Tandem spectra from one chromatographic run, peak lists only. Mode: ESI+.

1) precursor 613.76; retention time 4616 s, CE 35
• 333.42 (131)
• 369.25 (112)
• 472.94 (226)
• 492.28 (153)
• 526.46 (360)
• 541.33 (122)
• 556.65 (133)
• 559.08 (135)
• 567.19 (124)
• 568.61 (259)
• 574.89 (278)
• 577.56 (381)
• 595.55 (585)
• 596.48 (999)

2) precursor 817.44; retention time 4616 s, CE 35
• 368.58 (315)
• 511.47 (276)
• 519.25 (380)
• 537.30 (172)
• 606.95 (324)
• 613.22 (244)
• 682.33 (229)
• 690.34 (187)
• 695.00 (305)
• 726.74 (401)
• 728.40 (380)
• 752.30 (234)
• 760.03 (385)
• 804.30 (999)

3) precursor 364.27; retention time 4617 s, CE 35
• 106.63 (346)
• 127.14 (243)
• 137.12 (318)
• 168.96 (230)
• 220.00 (259)
• 237.16 (198)
• 249.22 (180)
• 294.31 (389)
• 304.25 (218)
• 307.15 (198)
• 318.09 (206)
• 328.21 (415)
• 345.63 (999)
• 346.40 (724)

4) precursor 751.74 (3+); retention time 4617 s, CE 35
• 559.32 (170)
• 991.14 (999)
• 1921.45 (431)
• 1926.86 (230)
• 1933.98 (359)
• 1954.09 (264)
• 1962.46 (218)
• 1965.67 (258)
• 1966.45 (213)
• 1970.34 (273)
• 1992.06 (327)
• 1992.67 (277)
• 1995.02 (469)
• 1997.29 (284)

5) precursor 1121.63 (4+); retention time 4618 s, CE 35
• 1092.56 (123)
• 1195.98 (139)
• 1880.07 (334)
• 1892.90 (122)
• 1921.51 (112)
• 1937.55 (280)
• 1953.77 (147)
• 1960.55 (179)
• 1978.10 (141)
• 1988.23 (556)
• 1989.55 (338)
• 1990.58 (382)
• 1992.36 (999)
• 1993.76 (285)

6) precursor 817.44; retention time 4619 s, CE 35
• 429.82 (420)
• 728.97 (673)
• 746.77 (999)
• 790.03 (266)
• 810.80 (355)

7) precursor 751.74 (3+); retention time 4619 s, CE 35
• 991.09 (594)
• 991.86 (999)
• 1842.77 (382)
• 1916.17 (267)
• 1941.24 (307)
• 1944.22 (863)
• 1961.06 (268)
• 1961.91 (933)
• 1965.38 (407)
• 1970.74 (343)
• 1980.68 (472)
• 1982.55 (341)
• 1989.33 (516)
• 1992.85 (329)

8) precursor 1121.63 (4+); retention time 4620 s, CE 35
• 1348.40 (146)
• 1872.87 (288)
• 1902.16 (239)
• 1950.38 (186)
• 1961.23 (290)
• 1962.34 (286)
• 1967.62 (153)
• 1979.81 (999)
• 1981.01 (410)
• 1988.04 (126)
• 1989.12 (122)
• 1991.12 (117)
• 1996.10 (193)
• 1998.88 (175)

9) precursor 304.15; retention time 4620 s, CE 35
• 258.15 (999)

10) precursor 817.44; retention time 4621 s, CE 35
• 413.43 (309)
• 504.18 (964)
• 603.40 (999)
• 648.73 (480)
• 682.05 (273)
• 696.12 (489)
• 747.17 (251)
• 775.00 (604)
• 800.50 (513)

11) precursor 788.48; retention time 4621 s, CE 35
• 313.15 (60)
• 401.07 (62)
• 639.44 (56)
• 690.75 (54)
• 742.28 (45)
• 770.53 (86)
• 771.25 (999)
• 771.91 (53)

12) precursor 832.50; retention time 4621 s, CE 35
• 472.10 (70)
• 491.90 (70)
• 559.84 (96)
• 574.38 (80)
• 575.09 (97)
• 613.89 (111)
• 623.48 (138)
• 691.98 (73)
• 729.69 (65)
• 772.26 (130)
• 816.30 (999)
• 817.35 (199)
• 821.35 (161)
• 824.60 (116)

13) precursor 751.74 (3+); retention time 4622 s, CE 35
• 649.90 (186)
• 923.83 (193)
• 991.04 (999)
• 1867.56 (202)
• 1906.42 (331)
• 1918.44 (242)
• 1935.98 (280)
• 1953.24 (178)
• 1957.08 (881)
• 1968.40 (204)
• 1982.68 (581)
• 1991.96 (250)
• 1994.50 (351)
• 1999.13 (490)

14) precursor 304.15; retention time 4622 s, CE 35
• 258.10 (999)

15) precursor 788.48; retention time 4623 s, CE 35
• 221.12 (63)
• 225.14 (41)
• 279.21 (79)
• 400.75 (70)
• 444.18 (42)
• 445.23 (84)
• 531.41 (47)
• 532.99 (103)
• 577.29 (119)
• 667.36 (57)
• 750.31 (60)
• 770.59 (57)
• 771.25 (999)

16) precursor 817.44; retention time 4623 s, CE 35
• 473.27 (112)
• 504.57 (202)
• 585.25 (999)
• 625.62 (148)
• 692.32 (140)
• 720.21 (185)
• 726.54 (286)
• 774.33 (229)
• 779.57 (498)
• 800.32 (777)

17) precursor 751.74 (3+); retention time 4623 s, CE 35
• 923.82 (120)
• 991.26 (999)
• 992.07 (246)
• 1893.74 (159)
• 1921.99 (119)
• 1935.30 (308)
• 1942.72 (96)
• 1944.64 (80)
• 1972.08 (114)
• 1983.08 (281)
• 1989.28 (793)
• 1994.34 (295)
• 1997.72 (121)
• 1999.52 (152)

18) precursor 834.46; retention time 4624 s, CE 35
• 270.11 (180)
• 340.22 (272)
• 447.36 (156)
• 487.45 (207)
• 541.67 (217)
• 598.44 (187)
• 739.02 (311)
• 751.05 (179)
• 772.41 (160)
• 774.72 (672)
• 797.00 (190)
• 816.28 (999)
• 817.43 (543)
• 822.35 (180)

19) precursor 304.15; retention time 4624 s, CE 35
• 258.13 (999)

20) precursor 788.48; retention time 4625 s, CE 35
• 269.17 (98)
• 385.04 (64)
• 386.04 (48)
• 397.11 (75)
• 401.14 (72)
• 441.06 (40)
• 639.12 (69)
• 749.13 (189)
• 771.31 (999)

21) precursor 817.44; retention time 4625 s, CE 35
• 438.72 (316)
• 454.19 (559)
• 568.89 (509)
• 594.03 (327)
• 604.59 (645)
• 711.30 (980)
• 738.15 (182)
• 745.01 (356)
• 756.97 (336)
• 758.25 (954)
• 791.14 (999)
• 797.07 (164)
• 800.78 (735)

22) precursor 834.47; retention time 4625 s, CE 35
• 288.98 (69)
• 447.39 (81)
• 536.12 (195)
• 552.41 (238)
• 592.41 (123)
• 712.91 (104)
• 743.14 (126)
• 797.81 (422)
• 816.27 (999)

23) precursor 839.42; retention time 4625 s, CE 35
• 347.19 (367)
• 473.45 (89)
• 509.23 (74)
• 515.47 (999)
• 516.36 (198)
• 583.45 (46)
• 676.04 (48)
• 677.55 (126)
• 678.31 (102)
• 683.42 (66)
• 696.62 (46)
• 781.50 (50)
• 803.30 (91)
• 821.52 (64)

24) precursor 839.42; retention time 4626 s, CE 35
• 347.20 (219)
• 454.22 (71)
• 509.33 (43)
• 515.50 (999)
• 516.38 (130)
• 604.07 (45)
• 607.12 (91)
• 677.58 (122)
• 678.70 (55)
• 776.15 (189)

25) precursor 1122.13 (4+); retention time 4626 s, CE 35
• 1248.04 (475)
• 1940.78 (999)
• 1941.44 (115)
• 1946.94 (185)
• 1947.72 (205)
• 1960.31 (311)
• 1967.61 (219)
• 1969.60 (159)
• 1970.78 (519)
• 1977.84 (124)
• 1987.98 (163)
• 1994.05 (288)
• 1995.01 (206)
• 1998.11 (319)

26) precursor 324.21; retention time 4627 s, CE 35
• 268.15 (999)

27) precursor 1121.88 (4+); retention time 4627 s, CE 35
• 1944.53 (472)
• 1958.36 (377)
• 1962.53 (391)
• 1970.65 (349)
• 1975.25 (999)
• 1979.38 (389)
• 1980.88 (607)
• 1986.24 (280)
• 1991.80 (239)
• 1993.10 (757)
• 1996.97 (200)
• 1997.86 (323)
• 1998.78 (836)
• 1999.71 (842)

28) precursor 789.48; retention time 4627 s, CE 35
• 339.29 (46)
• 356.69 (40)
• 445.02 (52)
• 488.98 (56)
• 771.27 (999)
• 772.34 (484)

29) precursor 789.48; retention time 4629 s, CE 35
• 269.59 (123)
• 308.82 (65)
• 353.12 (154)
• 357.07 (127)
• 476.22 (75)
• 490.78 (89)
• 516.82 (91)
• 529.27 (42)
• 536.65 (62)
• 623.74 (59)
• 671.68 (132)
• 731.20 (56)
• 771.28 (999)
• 772.43 (828)

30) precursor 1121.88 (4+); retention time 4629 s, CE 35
• 990.08 (87)
• 1247.82 (106)
• 1902.10 (63)
• 1914.25 (66)
• 1940.96 (106)
• 1958.21 (64)
• 1959.28 (89)
• 1969.50 (999)
• 1975.41 (133)
• 1978.10 (104)
• 1979.65 (206)
• 1994.96 (161)
• 1998.94 (124)
• 1999.55 (127)

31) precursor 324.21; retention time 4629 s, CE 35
• 268.17 (999)

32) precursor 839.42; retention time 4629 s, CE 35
• 347.10 (359)
• 407.05 (92)
• 509.51 (87)
• 515.50 (999)
• 516.37 (74)
• 580.34 (42)
• 587.43 (65)
• 650.64 (97)
• 677.50 (141)
• 821.42 (41)

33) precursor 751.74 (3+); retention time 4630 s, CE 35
• 649.89 (118)
• 923.84 (144)
• 991.28 (999)
• 1059.38 (80)
• 1093.12 (77)
• 1887.24 (89)
• 1917.53 (92)
• 1932.45 (108)
• 1943.42 (136)
• 1949.62 (134)
• 1973.31 (74)
• 1973.96 (70)
• 1983.98 (70)
• 1989.28 (116)

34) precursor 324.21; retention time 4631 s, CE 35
• 268.16 (999)

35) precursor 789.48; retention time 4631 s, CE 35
• 269.12 (115)
• 309.07 (46)
• 312.58 (68)
• 397.25 (104)
• 401.33 (71)
• 446.16 (48)
• 484.18 (43)
• 485.34 (66)
• 533.20 (67)
• 639.05 (70)
• 717.74 (44)
• 728.26 (69)
• 771.32 (999)
• 772.41 (700)

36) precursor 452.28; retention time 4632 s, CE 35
• 311.26 (520)
• 391.27 (49)
• 434.18 (999)

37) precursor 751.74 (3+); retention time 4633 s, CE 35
• 649.97 (97)
• 855.09 (94)
• 991.24 (999)
• 1093.25 (124)
• 1876.24 (120)
• 1919.62 (103)
• 1939.25 (217)
• 1951.53 (91)
• 1975.24 (105)
• 1983.63 (150)
• 1985.32 (319)
• 1992.16 (470)
• 1996.40 (214)
• 1999.45 (85)

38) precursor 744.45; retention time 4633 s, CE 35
• 309.10 (43)
• 445.41 (46)
• 489.16 (54)
• 603.60 (44)
• 639.49 (56)
• 683.36 (69)
• 727.37 (999)

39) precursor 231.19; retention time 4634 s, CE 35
• 86.08 (210)
• 131.95 (163)
• 147.25 (87)
• 158.10 (484)
• 161.14 (100)
• 185.10 (95)
• 185.84 (168)
• 186.89 (127)
• 188.11 (79)
• 189.98 (113)
• 203.10 (130)
• 212.45 (63)
• 213.16 (940)
• 214.09 (999)

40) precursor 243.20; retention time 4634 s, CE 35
• 189.13 (130)
• 207.12 (799)
• 225.00 (999)

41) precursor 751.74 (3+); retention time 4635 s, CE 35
• 649.93 (96)
• 923.76 (97)
• 991.03 (999)
• 991.64 (275)
• 1059.46 (93)
• 1913.27 (81)
• 1928.83 (336)
• 1955.59 (87)
• 1962.22 (273)
• 1972.58 (346)
• 1981.98 (78)
• 1992.38 (146)
• 1993.21 (210)
• 1997.60 (170)

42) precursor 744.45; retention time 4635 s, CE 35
• 683.41 (44)
• 727.26 (999)

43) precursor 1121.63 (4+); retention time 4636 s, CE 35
• 1008.57 (120)
• 1247.96 (260)
• 1348.63 (225)
• 1927.51 (105)
• 1947.40 (109)
• 1975.24 (190)
• 1975.92 (937)
• 1977.74 (243)
• 1980.25 (999)
• 1983.97 (155)
• 1986.52 (159)
• 1987.63 (123)
• 1993.67 (239)
• 1999.56 (135)

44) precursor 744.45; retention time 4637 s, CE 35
• 727.27 (999)

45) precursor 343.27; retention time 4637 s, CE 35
• 297.23 (139)
• 325.25 (999)

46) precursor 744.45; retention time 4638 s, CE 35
• 220.38 (47)
• 270.18 (46)
• 683.69 (52)
• 692.52 (64)
• 727.19 (135)
• 728.25 (999)

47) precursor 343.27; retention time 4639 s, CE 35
• 297.28 (165)
• 307.34 (48)
• 324.75 (82)
• 325.37 (999)

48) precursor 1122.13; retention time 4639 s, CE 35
• 680.90 (140)
• 742.37 (212)
• 852.91 (146)
• 868.41 (225)
• 898.75 (136)
• 965.70 (335)
• 990.06 (467)
• 1008.68 (517)
• 1046.32 (473)
• 1063.99 (999)
• 1074.31 (184)
• 1092.58 (913)
• 1094.77 (378)
• 1122.02 (153)

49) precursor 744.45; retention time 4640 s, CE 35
• 249.96 (113)
• 397.41 (88)
• 521.12 (72)
• 534.55 (46)
• 571.28 (79)
• 603.27 (69)
• 619.57 (100)
• 640.33 (65)
• 667.90 (187)
• 684.45 (58)
• 701.33 (97)
• 728.23 (999)
• 730.55 (117)

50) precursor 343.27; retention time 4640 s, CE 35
• 297.25 (114)
• 325.28 (999)

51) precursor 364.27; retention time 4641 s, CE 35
• 159.19 (138)
• 190.12 (199)
• 225.22 (132)
• 254.29 (159)
• 266.12 (143)
• 275.42 (122)
• 297.35 (119)
• 319.25 (168)
• 328.28 (305)
• 329.12 (401)
• 345.34 (234)
• 346.33 (999)
• 355.15 (194)
• 364.40 (135)

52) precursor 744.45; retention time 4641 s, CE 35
• 623.42 (42)
• 639.49 (66)
• 727.36 (566)
• 728.32 (999)

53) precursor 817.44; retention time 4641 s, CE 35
• 264.31 (348)
• 572.02 (999)
• 590.63 (277)
• 615.46 (270)
• 623.29 (287)
• 655.85 (496)
• 700.85 (403)
• 726.23 (423)
• 770.75 (351)
• 773.45 (301)
• 781.02 (485)
• 798.17 (277)
• 799.45 (637)
• 809.02 (280)

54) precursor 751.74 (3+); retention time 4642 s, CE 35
• 990.95 (483)
• 1946.58 (340)
• 1947.95 (599)
• 1950.25 (787)
• 1973.77 (348)
• 1975.74 (635)
• 1978.40 (999)
• 1982.76 (508)
• 1984.33 (513)
• 1990.47 (543)
• 1991.56 (533)
• 1993.51 (394)
• 1995.81 (671)
• 1998.22 (417)

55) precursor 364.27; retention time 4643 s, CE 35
• 122.98 (120)
• 134.99 (132)
• 138.92 (99)
• 164.95 (135)
• 170.87 (171)
• 173.04 (100)
• 268.68 (110)
• 304.13 (138)
• 305.39 (154)
• 316.57 (180)
• 336.60 (129)
• 341.28 (103)
• 346.21 (999)
• 347.34 (355)

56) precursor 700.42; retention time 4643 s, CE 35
• 269.09 (52)
• 647.79 (91)
• 683.24 (999)

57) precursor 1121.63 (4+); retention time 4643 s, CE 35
• 1911.00 (641)
• 1927.86 (257)
• 1935.45 (151)
• 1939.10 (517)
• 1944.33 (121)
• 1959.06 (966)
• 1961.79 (141)
• 1969.69 (451)
• 1970.58 (999)
• 1974.57 (138)
• 1983.79 (595)
• 1985.12 (179)
• 1989.44 (293)
• 1996.70 (139)

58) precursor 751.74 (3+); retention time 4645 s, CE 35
• 650.12 (121)
• 724.66 (63)
• 923.60 (144)
• 924.33 (63)
• 991.06 (881)
• 991.74 (999)
• 1093.24 (108)
• 1900.66 (78)
• 1903.53 (78)
• 1936.67 (196)
• 1938.32 (58)
• 1947.54 (474)
• 1994.49 (76)
• 1998.74 (118)

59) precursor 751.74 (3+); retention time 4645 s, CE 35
• 990.97 (526)
• 991.62 (204)
• 1871.43 (347)
• 1921.77 (100)
• 1933.21 (148)
• 1935.89 (331)
• 1954.55 (174)
• 1968.37 (398)
• 1971.77 (116)
• 1974.12 (144)
• 1980.95 (216)
• 1990.75 (185)
• 1992.25 (999)
• 1997.98 (440)

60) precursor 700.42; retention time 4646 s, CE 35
• 639.34 (64)
• 683.24 (999)

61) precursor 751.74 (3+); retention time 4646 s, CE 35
• 650.08 (47)
• 661.57 (46)
• 923.88 (92)
• 990.99 (118)
• 991.79 (999)
• 1059.69 (58)
• 1093.83 (77)
• 1930.53 (217)
• 1936.50 (61)
• 1944.29 (50)
• 1965.41 (107)
• 1968.59 (73)
• 1975.39 (132)
• 1988.85 (73)

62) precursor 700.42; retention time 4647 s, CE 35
• 595.26 (64)
• 639.41 (57)
• 682.54 (53)
• 683.35 (999)

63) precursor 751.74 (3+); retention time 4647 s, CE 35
• 649.78 (67)
• 923.81 (95)
• 991.27 (999)
• 992.15 (151)
• 1059.29 (108)
• 1890.10 (61)
• 1930.01 (76)
• 1935.64 (87)
• 1956.99 (103)
• 1961.68 (89)
• 1978.94 (80)
• 1986.59 (226)
• 1989.75 (72)
• 1994.89 (626)

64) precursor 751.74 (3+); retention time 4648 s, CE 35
• 649.74 (153)
• 991.01 (979)
• 1834.82 (109)
• 1916.49 (112)
• 1925.67 (173)
• 1926.44 (634)
• 1942.53 (300)
• 1946.34 (440)
• 1949.73 (142)
• 1964.11 (507)
• 1981.35 (86)
• 1984.30 (495)
• 1989.85 (999)
• 1993.80 (134)

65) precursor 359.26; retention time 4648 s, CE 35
• 247.36 (55)
• 251.24 (142)
• 265.17 (81)
• 341.23 (999)

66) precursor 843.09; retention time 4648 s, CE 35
• 451.67 (589)
• 561.27 (162)
• 603.60 (999)
• 607.07 (197)
• 643.26 (134)
• 681.67 (173)
• 697.48 (799)
• 698.26 (89)
• 720.62 (104)
• 749.08 (232)
• 764.31 (152)
• 780.60 (130)
• 824.94 (288)
• 834.19 (229)

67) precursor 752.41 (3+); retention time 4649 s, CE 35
• 649.79 (82)
• 661.35 (108)
• 923.61 (90)
• 991.05 (744)
• 991.73 (999)
• 1059.40 (71)
• 1094.03 (128)
• 1882.04 (89)
• 1920.09 (69)
• 1941.33 (168)
• 1955.54 (243)
• 1957.88 (386)
• 1997.02 (186)
• 1999.84 (170)

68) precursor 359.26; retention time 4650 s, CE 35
• 251.22 (214)
• 265.34 (48)
• 323.26 (120)
• 340.73 (77)
• 341.37 (999)

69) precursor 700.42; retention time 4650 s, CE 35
• 269.11 (58)
• 313.04 (56)
• 595.33 (43)
• 665.44 (45)
• 683.30 (999)
• 684.29 (753)
• 686.59 (46)

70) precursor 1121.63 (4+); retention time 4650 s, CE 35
• 878.06 (215)
• 990.16 (236)
• 1091.08 (219)
• 1248.26 (480)
• 1921.16 (539)
• 1925.91 (265)
• 1928.97 (999)
• 1952.08 (497)
• 1953.14 (597)
• 1978.90 (637)
• 1979.82 (312)
• 1983.01 (278)
• 1987.45 (684)
• 1999.42 (296)

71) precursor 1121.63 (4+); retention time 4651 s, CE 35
• 990.11 (172)
• 1418.37 (176)
• 1883.64 (364)
• 1909.94 (139)
• 1937.95 (303)
• 1939.35 (999)
• 1947.87 (335)
• 1962.08 (240)
• 1970.56 (149)
• 1973.18 (197)
• 1982.70 (493)
• 1992.81 (210)
• 1996.65 (169)
• 1997.88 (463)

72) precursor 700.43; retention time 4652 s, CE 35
• 309.21 (50)
• 579.22 (76)
• 667.22 (52)
• 670.73 (84)
• 683.22 (999)
• 684.27 (632)

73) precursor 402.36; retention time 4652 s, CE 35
• 283.34 (999)

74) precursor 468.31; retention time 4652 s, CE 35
• 184.07 (794)
• 422.30 (44)
• 450.39 (999)

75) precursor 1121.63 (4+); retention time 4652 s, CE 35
• 1348.36 (76)
• 1950.08 (181)
• 1959.48 (79)
• 1964.87 (999)
• 1968.05 (163)
• 1972.19 (153)
• 1975.25 (216)
• 1978.20 (57)
• 1992.80 (93)
• 1995.62 (204)
• 1998.70 (237)

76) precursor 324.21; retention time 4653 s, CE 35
• 268.16 (999)

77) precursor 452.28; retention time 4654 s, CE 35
• 311.33 (626)
• 391.14 (76)
• 434.28 (999)

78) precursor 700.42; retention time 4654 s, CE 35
• 221.13 (96)
• 269.06 (47)
• 308.96 (77)
• 313.16 (148)
• 429.86 (87)
• 501.04 (67)
• 508.33 (59)
• 533.29 (42)
• 534.84 (53)
• 596.79 (74)
• 639.21 (49)
• 665.31 (75)
• 683.19 (987)
• 684.30 (999)

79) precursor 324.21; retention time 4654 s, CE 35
• 268.23 (999)

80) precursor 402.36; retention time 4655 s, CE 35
• 283.37 (999)

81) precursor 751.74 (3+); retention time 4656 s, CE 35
• 923.59 (89)
• 991.31 (999)
• 1059.49 (71)
• 1877.30 (75)
• 1880.86 (68)
• 1885.00 (95)
• 1898.28 (565)
• 1911.82 (195)
• 1920.41 (88)
• 1947.30 (198)
• 1957.27 (103)
• 1968.18 (196)
• 1969.30 (145)
• 1987.58 (70)

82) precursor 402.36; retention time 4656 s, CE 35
• 283.37 (999)

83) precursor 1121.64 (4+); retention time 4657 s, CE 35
• 1247.99 (262)
• 1901.20 (291)
• 1926.29 (260)
• 1935.28 (399)
• 1936.51 (313)
• 1937.44 (283)
• 1947.76 (202)
• 1974.61 (321)
• 1975.85 (433)
• 1977.24 (481)
• 1981.50 (328)
• 1988.19 (475)
• 1994.09 (549)
• 1997.16 (999)

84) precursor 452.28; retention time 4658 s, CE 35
• 311.26 (601)
• 381.65 (56)
• 391.13 (83)
• 433.19 (40)
• 434.21 (999)

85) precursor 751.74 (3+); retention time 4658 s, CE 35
• 991.23 (224)
• 1928.22 (125)
• 1938.08 (102)
• 1948.54 (999)
• 1951.17 (140)
• 1957.88 (153)
• 1958.83 (295)
• 1960.63 (93)
• 1970.41 (222)
• 1974.81 (61)
• 1982.14 (80)
• 1987.52 (60)
• 1995.03 (248)
• 1999.28 (251)

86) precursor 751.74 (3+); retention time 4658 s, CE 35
• 991.59 (999)
• 1908.26 (255)
• 1915.45 (258)
• 1930.75 (765)
• 1933.43 (228)
• 1939.23 (332)
• 1961.51 (605)
• 1968.41 (350)
• 1972.61 (399)
• 1982.12 (188)
• 1985.16 (483)
• 1990.80 (640)
• 1992.59 (475)
• 1993.50 (389)

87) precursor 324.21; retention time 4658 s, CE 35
• 268.14 (999)

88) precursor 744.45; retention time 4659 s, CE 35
• 269.26 (40)
• 313.08 (57)
• 447.09 (88)
• 489.05 (62)
• 603.44 (79)
• 621.53 (139)
• 623.39 (91)
• 639.49 (48)
• 683.59 (45)
• 698.18 (54)
• 708.65 (79)
• 725.04 (42)
• 727.24 (999)

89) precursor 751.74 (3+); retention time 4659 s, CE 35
• 991.16 (817)
• 1826.85 (171)
• 1892.23 (435)
• 1915.91 (162)
• 1935.45 (147)
• 1937.12 (957)
• 1938.11 (138)
• 1944.14 (584)
• 1951.12 (562)
• 1953.79 (513)
• 1978.06 (283)
• 1981.95 (363)
• 1990.26 (365)
• 1994.21 (999)

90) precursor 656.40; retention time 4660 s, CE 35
• 269.20 (41)
• 551.42 (52)
• 637.84 (65)
• 639.34 (999)

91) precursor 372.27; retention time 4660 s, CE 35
• 279.29 (97)
• 297.18 (54)
• 336.22 (167)
• 354.22 (999)

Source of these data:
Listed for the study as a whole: food metagenome, blank sample
MS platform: LTQ-FT (Thermo Fisher Scientific)
This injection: organism: food metagenome; food: Cheese (Parmesan)
Study: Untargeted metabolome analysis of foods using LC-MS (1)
